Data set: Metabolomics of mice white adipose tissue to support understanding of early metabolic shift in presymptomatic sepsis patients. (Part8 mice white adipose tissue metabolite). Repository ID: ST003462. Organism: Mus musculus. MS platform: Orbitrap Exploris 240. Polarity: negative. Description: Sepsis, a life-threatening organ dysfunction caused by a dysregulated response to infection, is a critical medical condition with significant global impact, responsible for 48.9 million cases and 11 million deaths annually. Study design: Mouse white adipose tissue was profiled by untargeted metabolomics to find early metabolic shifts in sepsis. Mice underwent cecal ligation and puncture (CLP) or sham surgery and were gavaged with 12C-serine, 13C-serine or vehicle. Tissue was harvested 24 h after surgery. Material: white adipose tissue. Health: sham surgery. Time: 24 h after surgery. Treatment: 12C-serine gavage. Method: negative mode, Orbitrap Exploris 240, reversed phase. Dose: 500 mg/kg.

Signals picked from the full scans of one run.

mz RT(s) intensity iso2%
201.071 331 3.2e4 -
391.153 331 3.2e4 -
562.104 331 2.8e4 -
240.110 331 1.3e5 -
845.353 331 1.3e5 -
443.179 331 1.3e5 -
458.153 331 1.3e5 -
262.018 331 1.3e5 -
316.057 331 1.2e5 -
453.184 331 1.1e5 -
143.952 331 1.1e5 -
185.947 331 1.0e5 -
630.276 331 1.0e5 -
305.989 331 1.0e5 -
302.080 331 1.0e5 -
301.988 331 1.0e5 -
277.060 331 8.8e4 -
299.919 331 8.2e4 -
118.993 331 6.9e4 -
141.936 331 5.8e4 -
295.999 331 5.3e4 -
398.163 331 5.3e4 -
581.151 331 5.2e4 -
287.088 331 5.0e4 -
432.144 331 4.9e4 -
191.020 331 4.7e4 -
271.060 331 4.6e4 -
786.218 331 4.3e4 -
300.982 331 3.6e4 -
590.100 331 3.6e4 -
398.183 331 3.5e4 -
203.074 331 2.9e4 -
335.042 332 1.4e5 -
325.014 332 1.2e5 -
557.155 332 1.1e5 -
241.083 332 1.0e5 -
433.133 332 1.0e5 -
272.047 332 8.9e4 -
441.166 332 7.3e4 -
113.989 332 6.7e4 -
